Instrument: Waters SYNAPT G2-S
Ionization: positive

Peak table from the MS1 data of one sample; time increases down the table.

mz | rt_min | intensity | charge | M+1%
283.048 | 23.83 | 6.5e2 | - | -
629.309 | 23.83 | 5.8e2 | - | -
382.253 | 23.83 | 5.0e2 | - | -
306.306 | 23.89 | 6.3e2 | - | -
775.213 | 23.97 | 1.0e3 | - | -
723.142 | 23.97 | 9.2e2 | - | -
725.145 | 23.97 | 7.9e2 | - | -
344.297 | 23.97 | 6.3e2 | - | -
408.285 | 23.97 | 6.2e2 | - | -
237.232 | 23.97 | 4.8e2 | - | -
533.339 | 24.03 | 1.0e3 | - | -
643.220 | 24.03 | 7.5e2 | - | -
755.113 | 24.03 | 7.1e2 | - | -
847.248 | 24.03 | 6.1e2 | - | -
744.194 | 24.11 | 1.4e3 | - | -
643.183 | 24.11 | 1.0e3 | - | -
831.218 | 24.11 | 9.3e2 | - | -
705.404 | 24.11 | 6.7e2 | - | -
210.185 | 24.11 | 5.5e2 | - | -
152.107 | 24.11 | 5.1e2 | - | -
713.210 | 24.17 | 1.0e3 | - | -
662.121 | 24.17 | 8.9e2 | - | -
786.327 | 24.17 | 8.2e2 | - | -
817.234 | 24.17 | 7.4e2 | - | -
329.315 | 24.17 | 6.7e2 | - | -
559.085 | 24.17 | 6.5e2 | - | -
470.111 | 24.17 | 6.2e2 | - | -
662.213 | 24.17 | 6.1e2 | - | -
430.087 | 24.17 | 5.5e2 | - | -
437.311 | 24.17 | 4.9e2 | - | -
825.247 | 24.23 | 6.6e2 | - | -
757.182 | 24.32 | 1.5e3 | - | -
705.178 | 24.32 | 8.7e2 | - | -
674.042 | 24.32 | 8.4e2 | - | -
627.323 | 24.32 | 6.5e2 | - | -
827.221 | 24.32 | 5.5e2 | - | -
757.243 | 24.32 | 5.2e2 | - | -
529.114 | 24.38 | 9.1e2 | - | -
795.126 | 24.38 | 7.7e2 | - | -
664.453 | 24.38 | 6.2e2 | - | -
335.109 | 24.38 | 4.6e2 | - | -
843.282 | 24.46 | 1.0e3 | - | -
653.176 | 24.46 | 6.1e2 | - | -
691.241 | 24.52 | 5.7e2 | - | -
509.179 | 24.66 | 5.4e2 | - | -
